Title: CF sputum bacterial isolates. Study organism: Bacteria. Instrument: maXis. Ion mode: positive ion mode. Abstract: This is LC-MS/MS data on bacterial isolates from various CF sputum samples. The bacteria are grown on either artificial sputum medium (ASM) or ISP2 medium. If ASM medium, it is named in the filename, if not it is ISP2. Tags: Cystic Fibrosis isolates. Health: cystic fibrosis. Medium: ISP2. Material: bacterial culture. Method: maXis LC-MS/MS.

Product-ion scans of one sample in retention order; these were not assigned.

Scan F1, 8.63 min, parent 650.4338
mz,intensity
215.1409,239
241.0998,264
245.1077,219
259.1201,268
261.1677,297
264.2704,549
267.1139,227
267.1692,235
274.1441,252
282.2749,268
292.1523,582
310.1593,570
311.1532,272
326.1612,223
332.1821,268
344.2083,227
346.1562,244
350.3481,227
396.2684,244
478.3051,248
542.5126,223
551.4979,260
568.4205,380
590.4042,999
591.4148,281
594.3645,231
647.4293,508
648.4190,293

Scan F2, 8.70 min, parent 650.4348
mz,intensity
121.0985,426
161.8476,306
163.0573,382
195.0965,360
223.0933,355
252.1567,333
260.1580,704
264.1273,371
264.2586,601
274.1421,338
292.1503,988
310.1660,388
347.2304,344
396.2722,552
417.8120,349
456.2848,355
482.2539,311
504.3373,355
541.1518,300
568.4209,442
577.5088,306
586.4119,306
590.4029,999
591.3988,579
592.4062,568
647.4276,415
648.4249,475
648.8963,322

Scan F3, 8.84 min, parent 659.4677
mz,intensity
145.1863,495
183.0556,538
193.1208,555
246.1329,495
254.1314,461
257.1280,444
282.0163,470
285.2904,453
291.1062,495
310.1624,581
312.1375,546
317.1329,504
328.6983,521
353.2060,999
354.1933,470
361.2639,470
384.7543,461
426.4442,512
478.7682,487
487.3123,453
493.2949,538
567.7382,461
570.3817,504
573.3458,529
577.4549,769
599.4410,640
600.4429,888
645.6149,487

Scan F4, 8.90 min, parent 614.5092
mz,intensity
133.0783,321
146.0870,281
194.8365,341
213.1087,246
225.1864,276
229.0663,261
235.0948,311
235.1559,261
248.0820,271
271.1152,276
274.1781,311
284.1225,231
284.2634,231
304.2083,236
311.2899,261
312.3225,999
313.3302,432
339.0268,231
345.2129,321
363.2187,291
374.2519,296
400.2611,241
440.3534,256
441.2974,276
478.3210,396
479.3398,261
527.1587,231
544.3954,226

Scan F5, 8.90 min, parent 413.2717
mz,intensity
104.8871,159
162.9381,252
163.0168,156
170.9993,560
171.9378,173
179.0460,140
189.0094,434
189.1304,151
190.0124,280
192.9513,148
196.9978,159
207.0159,145
211.0344,165
219.9832,176
239.0447,159
241.9688,173
250.1107,162
270.3364,165
301.1346,999
302.0920,156
302.1383,302
319.1918,162
338.1997,140
341.2214,143
357.2490,140
359.2396,189
383.2546,145
413.2678,258

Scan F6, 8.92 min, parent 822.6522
mz,intensity
149.8433,44
152.9597,29
162.9508,36
184.0683,999
185.0714,35
198.0688,32
262.2523,31
304.0837,29
316.1816,31
335.9132,40
342.1629,31
355.2400,33
381.2086,34
382.3087,29
429.2367,37
429.3430,34
431.3472,48
433.2642,31
435.3373,34
477.3232,48
572.4144,34
760.5387,32
761.5507,41
762.5135,41
806.4468,36
818.4917,39
818.6201,39
820.6199,33

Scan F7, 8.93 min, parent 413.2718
mz,intensity
118.8930,92
167.1402,123
168.8603,111
181.0136,94
181.0457,110
184.0754,102
189.0097,444
191.0163,104
192.9530,98
194.0517,143
199.0193,135
228.9704,94
230.9889,121
260.1720,96
299.2082,98
301.1344,999
302.1366,285
319.1534,213
319.1890,168
320.1957,92
337.2039,162
339.2186,131
339.2619,110
341.2657,94
347.1495,107
357.2342,168
411.3407,141
413.2657,239

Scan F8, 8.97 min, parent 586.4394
mz,intensity
52.0465,226
130.1532,194
151.0318,219
163.0725,402
181.0428,834
186.1353,201
191.0617,492
204.1519,205
207.0581,255
209.0825,201
213.0685,442
225.0668,194
229.0607,305
250.1801,194
253.0643,729
263.2296,219
283.2576,248
285.1244,234
300.2817,313
311.2920,514
312.2941,392
389.1039,205
471.2296,201
479.2926,194
487.2879,201
584.3853,446
584.5599,999
584.6484,219

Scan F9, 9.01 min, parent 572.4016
mz,intensity
104.9990,247
169.0616,259
194.0845,281
195.0586,337
196.0659,372
202.1183,346
207.0650,355
209.0761,337
212.0990,458
213.0685,432
221.8962,247
230.1093,415
248.1228,895
253.0646,432
255.1574,251
266.1343,938
279.1918,281
284.1559,251
288.1163,406
341.2282,255
401.2531,251
457.2924,264
460.2619,999
461.3140,298
488.3019,255
512.3724,566
513.3641,307
523.2509,277

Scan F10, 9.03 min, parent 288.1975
mz,intensity
102.9377,97
116.8642,133
123.1100,104
132.0416,95
137.0751,95
146.0524,268
147.0625,137
157.0614,99
160.8744,122
161.0384,92
174.0492,101
174.0859,124
175.0566,999
176.0617,203
183.0289,137
184.0667,124
186.0207,140
186.0466,462
186.0994,99
188.0635,343
189.0690,117
190.0942,106
196.9687,158
198.9625,92
216.9712,223
246.1799,99
275.1559,126
286.2152,119

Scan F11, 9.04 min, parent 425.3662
mz,intensity
122.9709,622
142.9939,522
167.0625,522
177.9503,589
180.9507,999
197.0335,577
198.0430,466
198.9428,544
210.9876,477
213.9456,466
235.0884,455
236.0380,466
246.9860,455
251.9131,433
253.1367,711
259.1548,622
261.2151,566
264.2648,522
273.9691,488
283.3479,622
289.9873,533
313.2019,466
315.2086,644
323.2136,444
335.1287,511
339.1581,600
345.1346,544
363.2181,688

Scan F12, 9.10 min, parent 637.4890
mz,intensity
223.1383,422
262.1419,338
269.1475,429
280.1461,999
296.1422,308
298.1631,904
317.1817,517
335.1923,452
336.2022,384
353.2025,342
354.2123,357
363.2611,467
364.2630,425
381.2776,350
395.2896,399
423.2864,798
465.3319,562
467.3245,285
477.3154,862
509.1890,311
510.1818,501
525.3505,289
553.4207,365
554.4333,369
565.2589,304
577.4511,855
578.4554,695
621.2956,289

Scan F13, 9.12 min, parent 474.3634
mz,intensity
84.8933,126
101.0131,133
108.0445,147
125.0571,123
135.0418,209
147.1086,138
153.0481,652
158.0883,142
171.0581,712
172.0574,147
173.0745,159
181.0399,138
189.8095,150
193.0689,130
207.8871,140
230.1217,135
248.0885,145
250.0990,311
305.1691,244
329.0530,123
347.1418,164
361.2168,128
362.2294,999
363.2339,244
364.3575,123
365.1900,211
418.2896,123
472.3323,287

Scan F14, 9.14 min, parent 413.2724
mz,intensity
131.0515,70
137.0544,67
169.0540,66
170.9972,120
173.0383,74
181.0347,64
189.0105,722
190.0094,57
203.0303,67
203.0558,60
207.0215,118
208.0246,68
223.0211,57
263.8752,69
279.3072,74
281.9369,68
301.1367,999
301.2659,66
302.0779,72
302.1451,115
303.1381,115
303.1668,75
321.2285,61
325.2311,60
337.2026,68
339.2217,68
359.2332,60
377.2525,66

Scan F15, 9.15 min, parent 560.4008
mz,intensity
75.0285,318
110.9928,255
135.1071,284
173.0772,974
190.1166,274
209.1367,250
211.0718,255
216.0934,284
217.1035,284
232.1360,255
236.1237,593
252.1158,852
253.1276,274
257.2754,250
261.9879,284
278.1247,255
280.9689,250
289.1956,289
306.1303,250
386.2280,260
388.2421,500
405.3123,279
448.2643,999
467.2098,500
500.3705,504
501.3658,534
557.4484,294
557.5602,289

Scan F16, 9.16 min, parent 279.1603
mz,intensity
47.9005,121
114.9259,155
122.9204,119
149.0160,999
150.0181,174
151.0194,132
152.1020,127
160.9859,148
165.9716,97
165.9896,163
167.0319,105
167.0679,108
176.0607,155
177.0521,90
178.9944,163
179.1044,153
187.0863,132
197.0060,155
197.1764,87
203.0842,140
205.1079,216
214.0101,145
215.0125,108
222.1365,113
223.1166,129
240.9947,148
257.2818,92
263.1442,127

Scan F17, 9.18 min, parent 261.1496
mz,intensity
82.0538,66
85.8714,48
97.0806,65
102.1300,63
128.9383,44
130.0580,43
130.9968,68
133.0474,48
146.0553,112
147.0614,156
148.0645,41
158.0531,74
162.0477,58
164.1593,65
169.9866,40
171.0622,53
174.1597,49
175.0568,999
176.0609,176
177.0610,97
179.2003,49
188.0639,165
189.0719,86
191.0449,48
204.8601,53
220.0479,50
233.1131,46
251.7620,46

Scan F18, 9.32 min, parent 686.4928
mz,intensity
72.0460,133
188.0780,154
223.0988,213
228.0825,135
233.0724,218
251.0867,999
252.0923,189
269.0963,878
270.1032,445
279.1645,144
280.1488,128
280.2154,130
290.1348,170
294.0948,151
308.1417,582
309.1435,142
311.1025,263
325.1566,322
326.1643,187
327.1678,239
361.1737,173
367.1659,211
374.1592,140
379.3340,137
456.2952,149
519.3495,151
628.4526,246
683.4159,137

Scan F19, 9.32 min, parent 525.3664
mz,intensity
68.9950,246
133.0542,200
151.1464,184
184.0695,192
225.0668,315
233.2618,207
234.1347,169
251.1402,192
258.2686,196
265.1823,230
270.3261,169
285.1467,999
285.1931,161
286.1515,204
291.1135,181
304.2462,188
313.1785,734
314.1733,357
314.1959,184
321.2389,230
371.3475,215
389.2717,215
508.4387,161
522.5928,903
523.5010,211
523.5888,565
523.6558,265
525.3636,645

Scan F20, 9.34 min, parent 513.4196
mz,intensity
102.0837,216
122.0989,319
129.0343,252
141.1538,227
181.0400,227
203.0358,211
207.1674,242
208.1651,237
212.1976,288
251.7524,293
256.2567,638
257.1923,227
257.2649,278
272.2498,330
283.2586,999
284.2684,324
285.2537,258
311.2810,381
315.2055,247
335.2144,252
339.3308,237
411.4192,237
475.2147,221
475.2668,278
481.2319,216
509.6599,247
511.0352,227
511.2891,278

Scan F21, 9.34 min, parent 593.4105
mz,intensity
165.0500,84
177.0519,80
211.0530,132
213.0760,98
214.0745,78
234.1043,103
262.1093,80
264.1151,265
269.1335,89
279.0955,101
282.1271,98
283.0737,87
311.2898,100
322.1954,80
336.1971,81
336.3188,149
367.1308,98
419.2315,80
424.3399,100
461.3047,97
479.2548,248
481.2699,113
482.2699,130
483.2766,84
533.3708,161
590.5862,80
591.3795,999
591.6315,84

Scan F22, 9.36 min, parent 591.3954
mz,intensity
138.0484,161
169.1911,158
185.0740,158
195.0594,274
207.0988,193
208.0992,176
213.0705,999
225.1117,156
255.0908,161
261.0677,187
262.1023,187
267.1203,216
269.1349,167
283.2566,239
305.1703,176
307.0953,153
333.6595,156
338.3311,150
367.1271,236
419.2361,190
442.2927,153
479.2570,207
480.2650,245
506.2343,170
531.3593,153
532.3536,251
534.3733,245
574.2479,158

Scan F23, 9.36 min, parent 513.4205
mz,intensity
101.0630,142
149.0186,216
153.0531,179
157.1290,172
181.0427,142
184.0643,135
226.2086,148
228.2299,284
241.1491,182
245.2727,182
256.2572,999
259.9534,155
271.1283,341
283.2583,864
284.2690,138
312.2925,304
315.2056,162
317.1656,138
318.0768,209
343.1237,159
371.2213,138
408.4224,172
410.3184,138
416.4143,142
427.1974,192
469.0201,145
473.3258,142
508.9641,145

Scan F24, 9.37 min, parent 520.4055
mz,intensity
121.0963,123
131.0879,128
145.1195,125
150.0868,137
173.0665,135
174.0468,135
181.1150,130
182.1151,120
184.0643,120
191.1031,250
192.1216,118
207.0555,130
209.1136,137
228.1098,154
232.1272,142
233.1284,120
238.0970,116
250.1409,999
250.1860,243
251.1406,253
254.2906,142
271.1938,123
272.3156,118
278.1331,118
279.1394,132
296.1452,335
408.2669,429
426.3466,195

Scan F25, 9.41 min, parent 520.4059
mz,intensity
113.1011,144
131.0812,138
145.0909,136
181.1173,391
190.1175,277
191.1046,193
195.0951,163
209.1196,155
219.0931,149
232.1408,149
235.1622,155
250.1407,999
251.1428,263
260.1269,149
268.2950,149
278.1349,399
295.1162,160
296.1470,388
298.1112,152
302.6733,149
334.1579,160
337.2272,166
407.2354,806
409.2878,166
459.3291,138
484.2751,190
514.8210,155
520.4001,402

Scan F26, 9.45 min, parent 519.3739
mz,intensity
137.0523,88
149.0870,124
162.0505,87
169.1138,82
190.1160,142
191.1001,307
193.1326,78
232.1316,172
249.3124,102
250.1390,999
251.1430,144
253.1724,96
278.1360,408
295.1093,84
297.1537,109
315.3051,82
333.1732,105
336.1396,88
359.3507,96
362.2672,142
407.2381,822
408.2397,238
408.2725,189
409.2511,150
409.2563,168
415.2466,79
431.2377,82
456.7491,85

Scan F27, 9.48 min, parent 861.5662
mz,intensity
184.0678,847
185.0740,344
202.0876,293
305.1776,356
326.0646,316
365.1366,316
366.1371,333
415.1743,999
471.2393,615
472.2406,519
519.3543,316
527.2950,547
528.2904,485
552.3210,350
563.2280,564
581.2404,700
583.3718,344
603.5380,801
603.5971,570
604.5348,660
605.3972,316
605.5359,598
621.2874,322
637.3049,322
675.3668,559
731.4224,367
799.5032,310
858.5356,435

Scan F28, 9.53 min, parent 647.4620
mz,intensity
97.0083,319
101.0553,362
144.0720,343
164.1724,362
175.0699,312
213.0715,288
234.1051,300
252.0942,374
252.2670,539
264.2638,999
265.2629,515
282.2768,447
287.1293,312
330.1047,288
358.2129,306
365.1295,312
391.2500,325
498.2590,362
509.8142,343
532.3392,331
536.3403,343
587.4161,300
601.0588,294
601.5955,294
614.6115,325
630.6564,294
645.4279,876
645.4720,362

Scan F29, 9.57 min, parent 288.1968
mz,intensity
132.0420,76
133.0476,76
147.0772,94
152.9277,71
170.8152,71
174.0504,185
175.0560,999
175.1301,96
176.0616,121
186.0506,443
187.0533,176
188.0639,354
189.0699,121
193.9213,79
198.0827,96
200.0674,86
201.0777,72
201.7878,72
206.9615,77
210.8176,84
216.9747,106
217.1564,86
224.9746,71
230.1081,71
238.0266,107
242.8672,76
273.1537,81
286.1711,171

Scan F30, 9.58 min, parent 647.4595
mz,intensity
171.1144,150
215.1352,167
225.1478,142
233.0070,148
236.9198,178
248.2483,167
252.2655,208
253.0740,142
254.0784,142
264.2659,517
265.2672,465
266.2595,150
271.0729,170
282.2745,172
283.2917,164
294.1310,175
341.2581,159
389.2213,172
443.2937,142
465.3223,167
517.3068,142
562.4478,153
578.7723,159
630.6046,145
644.5256,200
644.5933,159
644.6340,142
647.4500,999

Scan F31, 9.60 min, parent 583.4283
mz,intensity
121.0635,145
133.0582,234
147.0433,140
149.9966,143
153.0753,133
174.1966,153
183.0535,140
190.1275,130
193.9517,160
197.0730,399
207.0594,317
208.0612,226
210.9427,150
211.0541,999
213.0755,160
225.0728,950
226.0749,187
235.0522,162
241.1029,133
250.1056,185
256.2572,214
268.1163,155
281.1359,153
284.2923,157
300.2825,202
397.2577,133
405.4245,133
581.3783,278

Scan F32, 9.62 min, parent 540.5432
mz,intensity
127.0624,76
144.0910,97
165.1783,80
170.8908,105
193.0470,85
256.2585,999
257.2640,227
263.2039,87
274.2662,94
283.2596,623
284.1734,74
284.2603,300
284.2898,401
285.2953,165
299.1606,572
300.1622,133
311.2911,813
312.2975,77
312.6751,80
313.1776,407
313.2946,88
314.1784,152
357.1891,94
408.2986,82
510.0250,93
537.6175,131
538.4200,82
538.6147,125

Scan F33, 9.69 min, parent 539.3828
mz,intensity
71.9144,109
170.9426,95
177.1528,94
177.1978,107
198.8171,100
226.1849,99
249.1824,97
256.2597,785
257.2639,147
263.1970,124
275.2754,112
283.2567,333
284.1395,112
284.2922,445
286.1721,117
299.1616,999
300.1649,249
311.2905,465
312.2940,176
313.1775,602
313.3039,104
314.1794,120
346.9898,95
385.2553,94
448.2631,94
536.6094,211
537.4227,110
537.6088,318

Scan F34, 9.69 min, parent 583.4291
mz,intensity
105.9064,53
150.0869,55
151.0691,56
160.9732,52
163.0701,54
163.1083,64
176.8167,52
179.0678,180
189.0504,57
190.0506,56
192.0639,58
193.1408,57
197.0774,181
207.0606,349
208.0605,94
211.0562,107
212.1254,52
225.0707,999
226.0701,209
256.2591,60
265.1341,59
267.1194,63
281.1317,98
301.1487,53
324.0233,53
519.3632,72
581.3832,67
581.4388,60

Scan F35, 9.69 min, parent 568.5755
mz,intensity
89.0552,124
124.0725,175
133.0774,124
147.1062,142
193.0412,121
193.8825,149
211.0546,372
215.0126,147
235.2354,139
256.2567,142
259.2868,129
260.2488,137
282.2779,132
283.2615,526
284.2901,640
285.2908,329
301.2661,134
302.2950,210
302.3041,147
303.0056,126
310.3072,132
310.3396,124
311.2897,969
312.3218,999
329.1726,147
330.1817,139
330.3318,177
439.2064,142

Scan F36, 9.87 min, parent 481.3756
mz,intensity
133.0796,126
165.0475,98
173.1974,112
179.0724,165
179.0964,112
184.0750,102
187.0373,93
221.1412,105
263.1935,999
263.2566,128
264.1946,161
273.2487,126
274.8198,114
281.2006,98
310.1992,98
312.1694,258
313.0290,126
313.1766,712
314.1786,133
315.9054,95
316.1706,107
326.2903,107
336.4125,109
361.2912,102
368.8789,121
391.1742,95
425.8209,95
427.8387,102

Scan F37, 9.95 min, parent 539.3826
mz,intensity
91.9721,37
178.0648,42
187.8682,42
226.8195,38
248.7751,38
249.1766,123
256.2559,194
257.2678,72
263.1947,77
265.2311,38
284.2939,66
297.2002,55
298.3446,38
299.0873,40
299.1615,907
300.1639,196
301.1619,37
311.2897,98
312.1644,37
312.2941,71
313.1769,999
313.2207,39
314.1795,241
315.1721,105
328.3206,38
385.1925,38
536.6107,169
537.6099,136

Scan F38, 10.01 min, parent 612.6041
mz,intensity
217.0950,490
221.0380,548
251.0904,394
253.0615,403
283.2642,720
285.2946,566
296.1256,461
300.2863,423
309.2088,355
311.2909,999
313.1712,960
319.2245,394
328.3138,432
329.3203,586
342.2624,596
348.1621,413
352.2129,346
355.0731,375
356.3433,836
373.2101,375
375.3579,615
417.3777,355
435.3914,355
458.3192,413
549.8411,317
550.5924,451
558.3458,336
561.3539,423

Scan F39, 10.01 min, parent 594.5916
mz,intensity
111.1104,356
175.1250,286
201.1299,388
209.0650,286
283.2588,674
284.2772,350
291.1820,210
306.2317,242
312.3255,350
323.1216,223
327.2151,274
336.3365,229
338.3383,999
339.1848,324
339.3431,458
339.8301,172
341.3061,267
345.2023,248
350.0543,165
359.0602,280
365.3344,299
417.2354,280
479.2969,248
493.3808,254
526.1276,280
575.3029,261
590.2446,242
592.4120,242

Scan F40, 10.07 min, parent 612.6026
mz,intensity
123.0042,336
127.0284,381
127.1413,581
134.0821,418
154.8131,463
173.1450,391
187.1243,345
193.0410,436
200.1403,481
211.0514,363
239.0496,463
241.0749,427
283.2611,999
284.2852,427
313.1882,400
313.2903,509
320.2235,500
328.3226,463
355.2132,472
356.0649,345
356.1062,536
357.0642,381
369.1999,391
479.2873,363
489.0497,391
531.4061,400
534.0649,518
553.3913,381

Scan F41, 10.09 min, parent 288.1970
mz,intensity
47.9433,111
97.9788,90
146.0513,222
147.0581,189
173.1586,88
174.0465,164
175.0563,999
176.0592,197
177.0657,113
186.0498,399
187.0429,78
188.0663,222
189.0376,121
189.0763,113
190.9491,84
200.0734,95
200.1156,109
202.0850,125
208.8754,113
214.0921,111
228.0893,92
259.0790,78
271.1225,76
274.1514,82
279.2413,86
284.1567,95
286.1885,115
288.1944,979

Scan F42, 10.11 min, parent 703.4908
mz,intensity
90.9808,87
124.0793,116
139.8665,95
158.0735,97
173.0723,999
175.0725,95
175.1207,208
176.1403,122
188.1005,109
233.0772,91
263.1911,95
274.1645,97
313.1755,233
314.2710,97
356.0697,97
356.6857,149
420.3424,107
446.2525,93
459.3425,95
490.1385,103
505.3317,99
553.3878,503
554.2216,97
554.3916,101
555.3893,99
595.2974,114
621.0055,101
701.5186,130

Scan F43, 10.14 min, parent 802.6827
mz,intensity
155.0410,48
173.1294,52
184.0688,999
185.0703,199
185.1293,50
186.0751,50
193.1240,55
242.9352,50
265.1955,51
270.1791,46
272.1601,48
272.1908,56
273.2587,51
274.1770,214
274.2100,49
276.1554,89
287.2297,48
348.3547,58
361.2717,181
362.2752,60
365.1627,46
387.2844,50
479.3616,52
580.4100,51
638.8150,48
659.6107,54
769.6593,47
800.6567,69

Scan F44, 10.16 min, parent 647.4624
mz,intensity
118.1160,313
121.9188,110
122.0925,225
124.0791,110
163.1463,114
176.1030,129
228.8346,112
237.9130,121
245.1202,208
252.2664,206
263.1196,184
263.8721,112
264.2646,999
265.2649,257
280.1958,112
282.2718,214
286.1406,217
287.1416,206
304.1552,137
305.1605,200
350.1634,159
360.2113,143
378.2221,462
379.2283,186
406.2224,166
424.2384,174
519.3518,166
536.3603,157

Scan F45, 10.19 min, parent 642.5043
mz,intensity
68.9307,189
96.8847,179
104.9943,395
109.0726,159
127.1384,169
135.0724,172
163.0700,307
169.1886,175
181.0441,402
181.0856,209
191.0629,159
192.0693,189
203.1777,179
209.0737,563
210.0959,203
211.0540,344
213.0695,203
229.0706,364
235.0562,543
253.0668,999
255.0781,162
291.2326,250
323.1784,408
327.1320,182
337.1867,162
368.1305,243
373.2596,203
383.2114,203

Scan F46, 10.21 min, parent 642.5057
mz,intensity
104.9927,182
108.0772,236
111.1078,189
114.0868,185
134.0818,185
153.0453,192
165.0471,166
167.0623,182
181.0423,151
181.0797,154
193.0489,195
207.0617,157
213.0684,698
235.0501,170
253.0675,999
255.0806,163
264.1310,166
281.1316,173
283.2606,166
309.1240,198
319.1876,157
325.1856,166
327.1374,176
346.2080,176
427.3279,166
639.6100,163
640.5040,179
640.5997,192

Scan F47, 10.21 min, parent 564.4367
mz,intensity
104.9914,504
120.9881,849
137.1402,247
175.0005,238
175.1400,238
185.0395,301
193.0089,572
202.9277,262
203.0467,296
223.1334,373
226.9567,344
237.0047,238
239.1444,247
260.2030,238
283.2545,325
284.2903,999
310.3070,238
311.2895,999
312.3200,349
327.3312,286
333.1173,257
334.1130,252
339.3264,306
348.1310,252
366.1319,320
435.1241,252
555.1700,291
562.3278,252

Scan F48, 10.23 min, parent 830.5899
mz,intensity
122.0921,127
184.0676,999
185.1127,170
242.1971,122
300.1983,155
301.2141,140
302.1648,132
336.1382,119
337.1092,140
347.1147,130
349.0977,125
353.1825,127
354.1768,137
387.2793,122
388.2943,231
448.3754,125
478.2547,125
560.3599,127
560.8710,130
561.3565,135
561.8661,165
562.3464,135
562.3601,122
562.8788,132
652.5287,132
661.4530,145
826.7977,142
828.5580,198

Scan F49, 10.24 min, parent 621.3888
mz,intensity
90.0830,325
94.0558,233
94.0724,264
104.9927,300
109.0932,300
158.0953,239
229.0628,270
251.2471,227
264.2482,264
265.2629,251
290.2379,300
309.1376,380
312.1674,251
313.1748,999
313.2088,221
314.1814,257
325.0617,313
419.3009,190
520.3867,208
524.5706,245
553.3919,282
554.3970,276
555.3918,202
575.3198,190
604.6316,190
619.3873,337
619.4219,208
619.4962,215

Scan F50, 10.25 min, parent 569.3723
mz,intensity
87.0778,159
101.0352,192
209.9202,172
224.1816,127
245.8561,94
283.2587,120
284.2623,146
284.2907,999
284.3442,163
285.2922,283
287.2132,91
298.3415,133
302.3169,159
311.2946,966
312.3242,908
313.3268,153
323.9733,104
327.1935,124
329.1578,140
330.3247,156
344.0277,205
393.4682,137
511.1935,114
547.6411,101
566.7357,172
567.3326,120
567.3658,133
569.3722,276

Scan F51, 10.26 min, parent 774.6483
mz,intensity
44.9612,49
87.9023,54
124.9917,54
132.0969,52
134.1561,46
150.1187,57
184.0678,999
185.0720,44
221.1326,46
238.1434,39
241.0986,170
242.1028,51
242.1701,59
242.2909,57
244.1588,47
245.0519,45
308.0762,45
504.2985,61
534.3463,51
566.5226,51
591.5682,75
631.5701,34
633.5967,56
700.4782,36
770.6043,40
771.6209,48
772.6301,93
774.6401,106
